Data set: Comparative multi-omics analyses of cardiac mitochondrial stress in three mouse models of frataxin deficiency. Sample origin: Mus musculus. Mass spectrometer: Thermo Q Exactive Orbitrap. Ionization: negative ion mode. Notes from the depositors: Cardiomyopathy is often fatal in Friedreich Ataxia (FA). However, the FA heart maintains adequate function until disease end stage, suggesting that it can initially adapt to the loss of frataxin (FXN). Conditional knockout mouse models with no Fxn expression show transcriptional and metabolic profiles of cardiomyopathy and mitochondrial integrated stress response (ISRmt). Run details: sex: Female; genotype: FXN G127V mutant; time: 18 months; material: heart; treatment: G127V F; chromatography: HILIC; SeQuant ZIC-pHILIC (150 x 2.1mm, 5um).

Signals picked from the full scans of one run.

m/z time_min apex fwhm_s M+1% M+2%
116.072 8.20 7.8e5 5 - -
231.036 8.20 2.6e5 27 - -
89.024 8.22 2.5e8 6 0 -
141.017 8.24 2.0e6 5 - -
151.015 8.24 1.4e6 6 - -
103.040 8.26 4.0e7 21 5 -
89.027 8.28 1.1e6 24 - -
89.028 8.28 3.4e5 24 - -
89.034 8.28 2.0e5 12 - -
112.051 8.30 1.6e6 69 - -
151.015 8.30 1.4e6 104 - -
129.019 8.30 8.0e5 37 - -
103.036 8.30 2.5e5 18 - -
141.017 8.32 2.6e6 6 - -
168.078 8.32 3.7e5 13 9 -
299.091 8.32 2.2e5 10 - -
116.072 8.34 3.0e6 9 6 -
151.026 8.34 2.0e5 4 - -
91.028 8.36 1.0e6 17 - -
89.024 8.38 1.1e8 17 - -
116.035 8.38 1.6e6 16 4 -
114.056 8.43 2.7e6 15 5 -
122.025 8.43 2.4e5 6 - -
236.005 8.45 7.0e5 32 - -
253.031 8.45 2.6e5 32 11 -
254.015 8.47 2.6e6 28 6 2
112.999 8.49 3.6e5 10 - -
89.047 8.49 2.4e5 6 - -
214.022 8.53 2.4e5 20 7 -
119.035 8.55 4.9e6 24 5 1
75.009 8.55 7.1e5 11 - -
151.061 8.55 7.0e5 16 5 -
222.134 8.55 2.4e5 15 12 -
128.035 8.57 3.9e6 127 - -
151.026 8.57 1.4e6 20 - -
103.040 8.59 2.0e7 16 - -
287.161 8.59 4.7e5 13 16 -
130.087 8.59 4.6e5 17 8 -
146.966 8.65 2.4e6 22 - -
219.977 8.65 2.3e5 22 - -
103.040 8.83 1.4e7 28 - -
129.019 8.83 7.5e5 26 - -
92.975 8.83 2.5e5 718 - -
220.119 8.85 1.5e6 13 10 -
146.082 8.85 7.5e5 13 6 -
218.139 8.85 5.4e5 15 11 -
187.072 8.87 2.5e5 13 9 -
208.986 8.89 3.2e5 16 - -
126.020 8.92 7.9e5 16 - -
117.019 8.94 1.3e6 81 - -
144.030 8.94 1.1e6 15 6 -
222.134 8.94 5.6e5 10 10 -
199.072 8.94 1.9e5 12 12 -
146.046 8.96 1.5e6 15 6 -
112.999 8.96 3.8e5 80 - -
190.036 8.96 2.1e5 21 - -
173.009 8.98 4.6e5 23 6 -
299.092 8.98 4.0e5 17 - -
142.998 8.98 2.6e5 24 - -
141.017 9.00 2.8e6 87 - -
180.067 9.00 7.1e5 15 - -
99.009 9.00 3.7e5 112 6 -
215.033 9.00 2.2e5 15 - -
226.996 9.02 1.4e6 27 7 30
233.030 9.02 2.9e5 21 9 -
89.024 9.04 2.4e7 13 - -
180.088 9.04 1.0e7 17 7 1
217.003 9.04 2.8e6 85 7 1
201.025 9.04 1.7e6 80 10 14
129.019 9.04 1.1e6 75 - -
156.043 9.04 4.0e5 13 4 -
96.970 9.04 3.1e5 26 - -
299.006 9.06 2.7e5 21 8 -
120.066 9.06 2.1e5 17 - -
174.992 9.08 2.2e5 54 - -
137.035 9.12 1.8e6 15 7 2
102.020 9.12 1.3e6 15 4 -
126.905 9.12 4.6e5 25 - -
124.991 9.14 6.9e6 16 2 5
189.040 9.14 2.3e6 15 7 1
135.971 9.16 3.4e5 89 - -
155.046 9.18 6.1e5 15 8 -
89.024 9.20 1.9e7 6 - -
193.013 9.28 1.8e5 19 - -
103.040 9.30 8.7e6 14 - -
157.036 9.30 5.3e6 21 4 -
102.056 9.30 4.3e5 21 4 -
114.031 9.30 3.2e5 20 - -
239.040 9.30 2.6e5 21 - -
75.009 9.32 8.7e5 110 - -
181.072 9.43 7.7e5 18 7 -
217.048 9.43 5.6e5 18 7 33
244.067 9.47 1.9e5 18 - -
181.029 9.56 4.4e5 13 5 5
146.966 9.58 2.6e5 19 - -
195.044 9.67 2.8e5 14 - -
784.148 9.69 1.9e5 13 34 -
215.033 9.71 1.3e6 13 6 31
242.052 9.71 3.7e5 14 7 -
252.066 9.71 2.5e5 14 8 -
191.020 9.73 8.8e5 50 7 2
88.040 9.75 1.5e6 4 - -
208.082 9.75 4.5e5 9 - -
179.056 9.77 1.3e6 36 7 -
283.113 9.79 7.1e5 26 8 -
101.024 9.81 5.4e5 76 - -
149.045 9.83 4.1e5 12 6 -
139.984 9.83 2.5e5 6 - -
316.116 9.85 1.3e6 14 10 2
130.051 9.85 8.8e5 9 7 -
242.080 9.85 2.8e5 14 8 -
239.115 9.85 1.9e5 12 14 -
105.019 9.87 1.3e6 11 4 -
101.024 9.87 5.8e5 5 - -
130.052 9.89 8.1e5 8 8 -
212.065 9.89 3.2e5 33 9 -
107.996 9.89 2.3e5 20 - -
88.037 9.89 2.1e5 7 - -
310.125 9.91 8.3e5 23 12 -
387.165 9.91 6.6e5 13 12 -
139.984 9.91 3.1e5 10 13 9
88.040 9.93 3.5e7 12 3 -
654.339 9.93 4.8e5 14 28 6
130.062 9.95 5.6e7 17 0 -
88.040 9.95 3.6e7 8 3 -
261.131 9.95 3.6e6 14 9 1
131.065 9.95 2.6e6 17 2 -
392.201 9.95 1.3e6 13 13 -
131.046 9.95 4.4e5 12 - -
785.408 9.95 3.2e5 14 34 -
523.270 9.95 2.5e5 14 18 -
209.030 9.95 2.2e5 30 - -
89.024 9.97 1.1e7 12 - -
117.019 9.97 1.3e6 39 - -
113.055 9.97 8.5e5 6 - -
126.031 9.97 7.4e5 7 - -
166.039 9.97 5.1e5 16 6 35
130.066 9.99 3.4e5 8 - -
297.108 9.99 2.0e5 17 - -
130.022 9.99 1.8e5 6 - -
132.030 10.01 6.4e5 6 - -
131.059 10.01 6.2e5 17 6 -
217.108 10.03 1.9e5 12 13 -
135.030 10.05 5.7e6 5 - -
117.019 10.05 1.3e6 7 - -
110.036 10.05 5.6e5 10 - -
88.043 10.05 2.7e5 10 - -
112.056 10.05 2.5e5 29 11 11
118.051 10.07 1.1e7 14 4 1
126.031 10.07 1.1e6 6 6 -
298.114 10.07 7.4e5 16 - -
132.030 10.07 6.5e5 8 6 -
112.052 10.09 3.2e7 32 4 -
113.048 10.09 3.3e5 35 - -
154.062 10.11 1.5e7 14 7 1
228.081 10.11 5.2e5 17 10 5
135.030 10.13 7.2e6 15 4 -
125.018 10.13 1.0e6 16 4 -
334.125 10.13 5.3e5 14 14 -
103.040 10.15 5.0e6 8 - -
126.031 10.15 1.3e6 33 - -
110.036 10.15 7.0e5 24 5 -
367.105 10.15 3.1e5 12 13 -
113.024 10.15 3.0e5 45 8 -
167.013 10.15 2.5e5 13 - -
101.024 10.17 6.3e5 32 - -
239.077 10.17 2.3e5 41 12 -
89.024 10.19 9.3e6 5 - -
129.019 10.21 9.1e5 32 - -
100.004 10.21 2.0e5 28 - -
245.043 10.23 2.8e6 10 7 2
124.007 10.23 8.5e5 6 - -
217.030 10.23 2.5e5 11 - -
287.052 10.23 2.2e5 13 - -
155.002 10.25 2.9e5 124 - -
141.017 10.27 1.7e6 24 - -
108.012 10.27 7.4e5 6 3 -
149.045 10.27 1.8e5 11 - -
167.021 10.29 1.2e6 10 7 2
165.040 10.29 8.5e5 19 6 -
271.004 10.29 6.5e5 32 - -
292.036 10.34 8.7e5 8 8 6
117.019 10.37 1.4e6 18 - -
79.957 10.39 1.4e6 6 - -
206.010 10.39 2.4e5 26 - -
124.001 10.41 8.5e5 6 - -
88.040 10.41 8.4e5 45 - -
124.002 10.43 2.4e6 6 - -
123.971 10.43 9.0e5 9 - -
75.009 10.43 7.0e5 11 - -
124.045 10.43 6.0e5 9 - -
403.555 10.43 2.6e5 25 - -
124.003 10.45 2.3e6 15 - -
118.051 10.47 5.9e5 15 - -
249.035 10.47 3.1e5 14 - -
249.011 10.47 2.8e5 14 - -
124.007 10.49 3.8e8 15 0 5
125.006 10.49 2.9e6 16 4 16
79.957 10.49 2.1e6 6 - -
125.004 10.49 1.3e6 18 8 36
